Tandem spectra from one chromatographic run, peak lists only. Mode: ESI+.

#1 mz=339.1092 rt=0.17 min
105.0357 : 241 | 163.0733 : 129 | 337.1051 : 999 | 339.1062 : 50

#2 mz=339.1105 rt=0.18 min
105.0329 : 161 | 163.0757 : 147 | 215.0222 : 48 | 337.1043 : 999

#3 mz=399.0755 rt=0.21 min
105.0339 : 283 | 115.9595 : 55 | 149.0593 : 637 | 150.0649 : 59 | 160.9915 : 181 | 179.0017 : 202 | 197.0116 : 502 | 215.0227 : 999 | 216.0274 : 90 | 216.9549 : 53 |
233.0310 : 100 | 241.0352 : 53 | 250.9392 : 52 | 267.0555 : 88 | 285.0613 : 147 | 371.0814 : 122 | 389.0865 : 65 | 399.0721 : 277

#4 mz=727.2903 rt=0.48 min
121.0285 : 80 | 126.0549 : 80 | 167.0338 : 222 | 179.0321 : 83 | 186.0776 : 114 | 196.0614 : 76 | 197.0437 : 222 | 204.0855 : 160 | 214.0712 : 90 | 256.0826 : 113 |
274.0916 : 999 | 275.0948 : 171 | 292.1031 : 295 | 300.1180 : 202 | 318.1304 : 157 | 399.1887 : 107 | 417.2021 : 118 | 506.2453 : 310

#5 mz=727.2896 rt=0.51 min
121.0292 : 72 | 126.0550 : 92 | 151.0381 : 57 | 167.0349 : 180 | 179.0331 : 100 | 186.0763 : 126 | 197.0446 : 130 | 204.0857 : 199 | 215.0539 : 70 | 256.0813 : 112 |
274.0913 : 999 | 275.0957 : 126 | 292.1011 : 299 | 300.1171 : 115 | 318.1299 : 90 | 399.1877 : 132 | 417.1961 : 112 | 506.2473 : 289

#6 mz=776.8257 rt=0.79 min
157.0838 : 151 | 167.0340 : 235 | 179.0342 : 94 | 186.0751 : 99 | 197.0438 : 164 | 204.0887 : 144 | 215.0558 : 99 | 256.0810 : 97 | 274.0914 : 999 | 275.0961 : 140 |
292.1014 : 277 | 377.2044 : 89 | 399.1861 : 213 | 417.1976 : 114 | 498.2553 : 106 | 516.2653 : 149 | 605.3144 : 350 | 606.3226 : 108

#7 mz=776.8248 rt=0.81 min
121.0282 : 94 | 157.0837 : 95 | 167.0332 : 178 | 186.0746 : 90 | 197.0452 : 154 | 204.0868 : 206 | 214.0708 : 78 | 229.1171 : 81 | 256.0814 : 102 | 274.0922 : 999 |
275.0956 : 146 | 292.1022 : 366 | 399.1868 : 195 | 417.1996 : 96 | 498.2592 : 149 | 516.2667 : 180 | 605.3156 : 368 | 606.3190 : 94

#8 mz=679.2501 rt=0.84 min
307.2027 : 49 | 337.1048 : 492 | 338.1082 : 146 | 365.1362 : 999 | 366.1409 : 224 | 437.2408 : 57 | 449.2415 : 43 | 467.2498 : 90

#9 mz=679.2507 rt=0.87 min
305.1874 : 51 | 307.1968 : 45 | 335.2034 : 45 | 337.1046 : 583 | 338.1060 : 69 | 365.1358 : 999 | 366.1405 : 242 | 367.1441 : 51 | 437.2395 : 109 | 467.2490 : 118

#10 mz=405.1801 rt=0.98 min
181.0531 : 88 | 199.0650 : 355 | 200.0666 : 50 | 217.0752 : 999 | 218.0798 : 68 | 227.0573 : 70 | 235.0851 : 312 | 236.0886 : 49 | 245.0699 : 707 | 246.0730 : 56 |
263.0801 : 480 | 264.0821 : 45 | 341.1639 : 63

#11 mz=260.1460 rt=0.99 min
115.0086 : 42 | 118.0478 : 182 | 125.0968 : 101 | 127.0517 : 186 | 143.1061 : 57 | 144.0623 : 171 | 162.0814 : 109 | 171.0858 : 999 | 173.0486 : 70 | 180.0906 : 525 |
181.0539 : 83 | 199.0642 : 227 | 217.0744 : 489 | 235.0851 : 111

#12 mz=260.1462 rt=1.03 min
71.0500 : 59 | 109.0437 : 79 | 118.0468 : 328 | 125.0957 : 133 | 127.0534 : 214 | 143.1084 : 72 | 144.0621 : 132 | 145.0184 : 97 | 155.0379 : 66 | 162.0848 : 108 |
171.0862 : 999 | 173.0504 : 62 | 177.0399 : 53 | 180.0908 : 545 | 199.0645 : 228 | 217.0749 : 420 | 218.0773 : 93 | 235.0821 : 108

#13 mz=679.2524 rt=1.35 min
337.1055 : 576 | 338.1093 : 91 | 365.1372 : 999 | 366.1391 : 208

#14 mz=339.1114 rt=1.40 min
105.0339 : 352 | 163.0753 : 166 | 337.1047 : 999 | 339.1158 : 41

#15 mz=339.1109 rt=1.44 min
105.0338 : 339 | 163.0736 : 249 | 183.0997 : 56 | 217.0755 : 64 | 337.1040 : 999 | 339.1127 : 49

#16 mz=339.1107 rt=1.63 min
105.0346 : 234 | 110.0711 : 80 | 120.0812 : 55 | 156.0750 : 111 | 163.0752 : 204 | 337.1054 : 999

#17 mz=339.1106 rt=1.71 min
105.0343 : 157 | 110.0712 : 45 | 120.0809 : 61 | 139.0392 : 52 | 156.0787 : 90 | 163.0744 : 202 | 337.1052 : 999

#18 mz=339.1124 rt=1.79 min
105.0342 : 169 | 156.0777 : 57 | 163.0769 : 136 | 169.0490 : 61 | 337.1057 : 999 | 339.1146 : 49

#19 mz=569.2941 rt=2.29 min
164.1072 : 133 | 196.1329 : 77 | 210.1129 : 45 | 230.1387 : 47 | 245.1854 : 68 | 277.1922 : 47 | 323.1981 : 999 | 324.2010 : 190 | 325.2057 : 43 | 353.2101 : 120 |
371.2199 : 111 | 389.2288 : 71

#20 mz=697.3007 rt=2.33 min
126.0555 : 100 | 167.0350 : 213 | 168.0659 : 100 | 186.0753 : 81 | 197.0435 : 169 | 204.0878 : 147 | 219.1335 : 146 | 228.1343 : 178 | 256.0847 : 94 | 274.0929 : 999 |
275.0916 : 123 | 292.1033 : 331 | 315.1706 : 76 | 329.1799 : 141 | 337.1053 : 204 | 428.2497 : 132 | 446.2637 : 349 | 622.0239 : 79

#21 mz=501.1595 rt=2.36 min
70.0684 : 48 | 85.0286 : 49 | 86.0984 : 51 | 129.1010 : 35 | 143.1179 : 184 | 144.1195 : 35 | 171.1128 : 75 | 201.1259 : 42 | 217.1186 : 70 | 317.0902 : 40 |
387.1630 : 37 | 501.1586 : 999

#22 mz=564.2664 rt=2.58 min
187.1073 : 60 | 217.1193 : 236 | 251.1261 : 999 | 252.1289 : 99 | 283.1523 : 129 | 323.1980 : 149 | 337.1065 : 137 | 353.2115 : 49

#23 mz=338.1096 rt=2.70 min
101.0589 : 240 | 105.0356 : 238 | 121.0675 : 249 | 129.1022 : 389 | 321.1805 : 177 | 338.1087 : 999

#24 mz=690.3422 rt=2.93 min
213.1243 : 999 | 214.1263 : 123 | 301.1232 : 42 | 311.1069 : 53 | 329.1179 : 164 | 347.1295 : 61 | 424.1933 : 62 | 442.2021 : 78

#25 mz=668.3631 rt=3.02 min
164.1084 : 101 | 196.1328 : 285 | 199.1804 : 103 | 227.1766 : 104 | 230.1401 : 139 | 277.1927 : 569 | 278.1962 : 126 | 279.2057 : 96 | 289.1899 : 101 | 305.1870 : 352 |
307.2026 : 249 | 317.1874 : 100 | 335.1977 : 174 | 422.2675 : 999 | 423.2701 : 234 | 434.2670 : 252 | 452.2776 : 437 | 453.2814 : 122

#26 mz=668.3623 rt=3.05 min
164.1070 : 109 | 194.1176 : 124 | 196.1335 : 217 | 213.1248 : 118 | 227.1757 : 88 | 230.1394 : 161 | 277.1918 : 708 | 278.1945 : 123 | 305.1876 : 395 | 307.2012 : 220 |
309.1812 : 95 | 335.1981 : 136 | 422.2675 : 999 | 423.2704 : 293 | 434.2658 : 181 | 452.2785 : 334 | 453.2771 : 98 | 622.0327 : 85

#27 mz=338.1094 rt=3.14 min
85.0682 : 159 | 105.0351 : 359 | 121.0648 : 324 | 134.0967 : 414 | 191.0804 : 237 | 218.0797 : 355 | 252.0901 : 167 | 253.1501 : 198 | 254.0821 : 157 | 258.1143 : 233 |
286.1034 : 192 | 304.1200 : 271 | 323.1998 : 300 | 336.1960 : 186 | 338.1100 : 999

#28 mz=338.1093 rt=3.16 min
86.0977 : 169 | 105.0343 : 587 | 121.0648 : 358 | 131.0873 : 174 | 149.0607 : 188 | 179.0007 : 167 | 181.0496 : 203 | 217.0925 : 169 | 218.0804 : 205 | 220.1384 : 144 |
221.0757 : 176 | 232.0716 : 214 | 320.1925 : 191 | 323.1989 : 157 | 336.2054 : 150 | 338.1098 : 999

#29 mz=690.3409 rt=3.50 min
213.1239 : 999 | 214.1275 : 137 | 248.0969 : 50 | 301.1198 : 47 | 311.1085 : 59 | 329.1173 : 121 | 347.1269 : 61 | 424.1916 : 60 | 442.2047 : 55 | 460.2116 : 43

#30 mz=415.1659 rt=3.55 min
163.0397 : 76 | 189.0436 : 41 | 209.0495 : 42 | 227.0611 : 232 | 245.0699 : 961 | 246.0738 : 66 | 263.0817 : 999 | 264.0858 : 95 | 413.2670 : 50 | 415.1635 : 69

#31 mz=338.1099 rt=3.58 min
86.0973 : 172 | 103.0573 : 179 | 105.0322 : 188 | 109.1053 : 215 | 110.0611 : 254 | 121.0655 : 254 | 136.0762 : 186 | 137.0595 : 218 | 151.1165 : 204 | 174.0983 : 195 |
222.1147 : 254 | 318.2080 : 274 | 321.2133 : 385 | 336.2221 : 317 | 338.1093 : 999

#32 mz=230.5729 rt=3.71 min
77.0404 : 82 | 95.0501 : 103 | 105.0348 : 999 | 106.0379 : 100 | 149.0602 : 548 | 150.0637 : 79 | 160.9923 : 109 | 163.0283 : 50 | 179.0022 : 250 | 181.0390 : 41 |
197.0129 : 486 | 215.0234 : 681 | 216.0261 : 54

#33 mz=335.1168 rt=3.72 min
105.0345 : 876 | 106.0376 : 69 | 145.0181 : 82 | 149.0605 : 188 | 160.9921 : 95 | 163.0287 : 203 | 179.0025 : 211 | 181.0393 : 145 | 197.0129 : 371 | 207.0551 : 133 |
215.0235 : 575 | 225.0654 : 93 | 230.0712 : 999 | 231.0730 : 45 | 249.0449 : 62 | 267.0551 : 340 | 285.0659 : 530 | 286.0690 : 62

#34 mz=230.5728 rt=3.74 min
77.0404 : 71 | 95.0503 : 119 | 105.0348 : 999 | 106.0376 : 99 | 149.0605 : 486 | 150.0643 : 55 | 160.9921 : 115 | 163.0289 : 48 | 179.0026 : 290 | 197.0131 : 478 |
215.0237 : 700 | 216.0269 : 66

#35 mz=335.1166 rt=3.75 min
105.0345 : 895 | 106.0379 : 74 | 145.0180 : 74 | 149.0605 : 223 | 160.9924 : 102 | 163.0285 : 208 | 179.0024 : 212 | 181.0388 : 155 | 197.0132 : 383 | 207.0551 : 146 |
215.0237 : 608 | 216.0274 : 53 | 225.0659 : 102 | 230.0713 : 999 | 249.0456 : 60 | 267.0552 : 330 | 285.0660 : 555 | 286.0689 : 71

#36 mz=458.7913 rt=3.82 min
89.0610 : 186 | 133.0861 : 166 | 177.1129 : 90 | 233.0795 : 259 | 249.1475 : 82 | 251.1630 : 999 | 252.1675 : 65

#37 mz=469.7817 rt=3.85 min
87.0478 : 164 | 89.0608 : 385 | 102.0684 : 225 | 124.0811 : 174 | 131.0867 : 280 | 133.0868 : 999 | 144.0774 : 290 | 149.0602 : 310 | 177.1130 : 545 | 215.0227 : 205 |
233.0786 : 377 | 261.1090 : 452 | 263.1272 : 160 | 275.0790 : 171 | 285.0665 : 292 | 447.2322 : 195 | 467.2653 : 569 | 468.2691 : 187

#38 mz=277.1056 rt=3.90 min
91.0552 : 24 | 103.0557 : 50 | 105.0344 : 58 | 105.0711 : 56 | 117.0703 : 46 | 118.0669 : 27 | 119.0750 : 120 | 120.0806 : 80 | 137.0961 : 28 | 144.0827 : 47 |
156.0797 : 26 | 209.0665 : 28 | 211.0758 : 31 | 214.1598 : 57 | 225.0924 : 33 | 232.1701 : 226 | 233.1739 : 30 | 277.1064 : 999

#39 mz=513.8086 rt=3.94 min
89.0611 : 780 | 102.0693 : 145 | 124.0828 : 141 | 126.0229 : 122 | 133.0862 : 999 | 135.1156 : 206 | 137.0954 : 115 | 144.0788 : 257 | 149.0593 : 137 | 177.1119 : 522 |
193.1590 : 200 | 211.1677 : 138 | 221.1386 : 173 | 233.0778 : 245 | 251.0808 : 130 | 277.1017 : 183 | 305.1390 : 255 | 511.2840 : 133

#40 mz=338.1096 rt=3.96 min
93.0695 : 324 | 105.0359 : 347 | 107.0501 : 808 | 121.0652 : 988 | 143.0732 : 235 | 147.1186 : 237 | 179.0026 : 367 | 186.0545 : 271 | 196.0793 : 344 | 197.0121 : 552 |
198.1833 : 271 | 215.0240 : 999 | 218.0831 : 422 | 267.0574 : 369 | 285.0676 : 292 | 306.1143 : 290 | 323.2303 : 233 | 338.1092 : 999

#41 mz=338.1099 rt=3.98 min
105.0332 : 222 | 121.0663 : 549 | 122.0654 : 144 | 137.0985 : 170 | 149.0577 : 198 | 152.0739 : 172 | 179.0007 : 179 | 197.0167 : 514 | 200.0715 : 163 | 215.0238 : 999 |
216.0649 : 146 | 225.0423 : 141 | 285.0677 : 470 | 323.2314 : 294 | 336.1888 : 327 | 336.2243 : 196 | 338.1100 : 758

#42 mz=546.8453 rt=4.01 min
89.0613 : 161 | 133.0867 : 218 | 177.1130 : 98 | 233.0789 : 153 | 337.1065 : 999 | 338.1100 : 150

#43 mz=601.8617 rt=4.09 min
89.0604 : 613 | 117.0921 : 61 | 124.0813 : 108 | 133.0865 : 999 | 144.0772 : 386 | 155.0993 : 97 | 166.0909 : 216 | 175.0943 : 51 | 177.1129 : 434 | 178.1179 : 73 |
188.1031 : 145 | 221.1400 : 148 | 239.1497 : 51 | 289.1054 : 337 | 290.1060 : 94 | 291.1605 : 62 | 299.1474 : 49 | 337.1075 : 84

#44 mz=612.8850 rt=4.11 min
80.0567 : 67 | 87.0466 : 54 | 89.0611 : 599 | 102.0682 : 103 | 107.0526 : 56 | 111.0756 : 56 | 124.0819 : 170 | 133.0864 : 999 | 134.0895 : 78 | 144.0790 : 146 |
155.1019 : 119 | 166.0920 : 68 | 177.1129 : 467 | 178.1146 : 69 | 213.1262 : 94 | 221.1374 : 116 | 337.1041 : 52 | 611.3319 : 182

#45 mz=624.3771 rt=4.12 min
540.0090 : 100 | 622.0324 : 999

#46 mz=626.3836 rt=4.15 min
89.0609 : 98 | 124.0822 : 49 | 133.0865 : 124 | 177.1124 : 57 | 541.0127 : 88 | 622.0325 : 51 | 623.0365 : 999 | 624.0414 : 266

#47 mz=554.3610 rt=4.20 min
130.0874 : 122 | 154.1621 : 57 | 165.1012 : 52 | 167.1202 : 145 | 193.1702 : 76 | 200.1652 : 68 | 224.2135 : 62 | 252.2102 : 100 | 268.2011 : 96 | 296.2000 : 999 |
297.2023 : 187 | 324.1937 : 413 | 325.1975 : 97 | 409.2841 : 67 | 437.2834 : 83 | 551.3085 : 52 | 552.3039 : 99 | 554.3609 : 216

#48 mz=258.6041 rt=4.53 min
95.0501 : 47 | 105.0344 : 999 | 106.0380 : 96 | 160.9923 : 72 | 163.0763 : 385 | 164.0797 : 44 | 179.0030 : 180 | 197.0128 : 336 | 215.0236 : 493 | 216.0266 : 43

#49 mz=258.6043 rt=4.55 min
95.0505 : 42 | 105.0346 : 999 | 106.0377 : 95 | 160.9921 : 76 | 163.0760 : 347 | 179.0023 : 190 | 197.0129 : 333 | 215.0235 : 483 | 216.0280 : 46

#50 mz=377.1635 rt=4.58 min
105.0343 : 314 | 160.9928 : 74 | 179.0026 : 190 | 191.0588 : 101 | 197.0130 : 339 | 197.0848 : 94 | 206.0875 : 41 | 209.0700 : 134 | 215.0236 : 535 | 255.0560 : 52 |
258.1025 : 999 | 259.1031 : 43 | 295.0863 : 230 | 313.0972 : 280

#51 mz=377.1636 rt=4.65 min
105.0345 : 277 | 145.0703 : 89 | 160.9923 : 115 | 179.0022 : 261 | 191.0598 : 105 | 197.0128 : 490 | 197.0842 : 237 | 206.0888 : 122 | 209.0694 : 138 | 215.0234 : 812 |
216.0268 : 54 | 233.0342 : 54 | 255.0544 : 55 | 258.1021 : 999 | 277.0753 : 107 | 295.0865 : 547 | 296.0896 : 79 | 313.0963 : 316

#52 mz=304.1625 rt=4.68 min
105.0342 : 327 | 160.9913 : 106 | 179.0025 : 236 | 191.0601 : 104 | 197.0134 : 456 | 209.0712 : 81 | 215.0234 : 999 | 216.0229 : 86 | 217.0752 : 115 | 229.0771 : 195 |
231.0915 : 167 | 247.0866 : 394 | 251.0967 : 104 | 253.1144 : 83 | 269.1071 : 255 | 271.1218 : 120 | 287.1187 : 375 | 295.0848 : 76

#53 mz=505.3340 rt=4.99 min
97.1036 : 18 | 135.1193 : 24 | 215.0197 : 27 | 227.1272 : 39 | 233.0783 : 262 | 234.0789 : 29 | 245.1398 : 17 | 247.1294 : 17 | 261.1116 : 49 | 265.1391 : 37 |
267.1569 : 93 | 285.1032 : 25 | 293.1716 : 20 | 351.1712 : 29 | 387.2120 : 17 | 502.3257 : 26 | 503.2966 : 115 | 505.3354 : 999

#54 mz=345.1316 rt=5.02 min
81.0726 : 53 | 91.0557 : 45 | 99.0803 : 77 | 105.0342 : 999 | 106.0376 : 157 | 109.1007 : 47 | 135.0463 : 226 | 149.0593 : 246 | 157.1024 : 40 | 163.0755 : 923 |
164.0779 : 126 | 179.0701 : 243 | 193.1238 : 43 | 211.1330 : 63 | 215.0275 : 41 | 293.2099 : 72 | 345.1289 : 98

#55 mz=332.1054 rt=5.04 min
105.0335 : 273 | 140.0144 : 198 | 149.0594 : 999 | 150.0635 : 95 | 177.0290 : 110

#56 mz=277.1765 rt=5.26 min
81.0680 : 67 | 93.0720 : 63 | 95.0852 : 94 | 105.0417 : 61 | 107.0853 : 145 | 119.0843 : 71 | 121.1025 : 48 | 127.0167 : 59 | 133.0999 : 120 | 135.1175 : 89 |
159.1155 : 48 | 181.0426 : 56 | 215.0212 : 53 | 277.1750 : 999

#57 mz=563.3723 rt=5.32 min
105.0698 : 13 | 171.0993 : 9 | 195.0969 : 8 | 201.1254 : 9 | 227.1260 : 8 | 250.0618 : 8 | 261.1073 : 15 | 286.0920 : 15 | 329.1373 : 9 | 337.1012 : 10 |
353.0977 : 17 | 353.1958 : 11 | 421.2525 : 8 | 447.2712 : 18 | 505.3149 : 16 | 560.3212 : 9 | 561.3362 : 80 | 563.3731 : 999

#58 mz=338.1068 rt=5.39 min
97.0661 : 205 | 121.0630 : 329 | 168.1368 : 531 | 219.0490 : 228 | 237.0662 : 239 | 336.2200 : 495 | 338.1072 : 999

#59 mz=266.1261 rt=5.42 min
114.0064 : 225 | 126.9689 : 185 | 128.9851 : 190 | 131.0374 : 160 | 140.0035 : 217 | 144.9812 : 267 | 146.9951 : 250 | 149.0475 : 337 | 162.9900 : 260 | 167.0589 : 225 |
183.0305 : 126 | 190.9859 : 277 | 201.0425 : 385 | 207.0525 : 139 | 208.9942 : 288 | 219.0521 : 966 | 221.0662 : 130 | 237.0632 : 999

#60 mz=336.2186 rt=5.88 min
89.0238 : 290 | 105.0327 : 587 | 119.0828 : 267 | 133.1004 : 425 | 145.0863 : 320 | 149.0588 : 722 | 197.0110 : 270 | 215.0186 : 768 | 216.0284 : 330 | 231.0890 : 336 |
277.2102 : 356 | 285.0618 : 340 | 294.2403 : 999 | 336.2179 : 857

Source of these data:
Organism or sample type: Homo sapiens
MS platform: maXis
Preparation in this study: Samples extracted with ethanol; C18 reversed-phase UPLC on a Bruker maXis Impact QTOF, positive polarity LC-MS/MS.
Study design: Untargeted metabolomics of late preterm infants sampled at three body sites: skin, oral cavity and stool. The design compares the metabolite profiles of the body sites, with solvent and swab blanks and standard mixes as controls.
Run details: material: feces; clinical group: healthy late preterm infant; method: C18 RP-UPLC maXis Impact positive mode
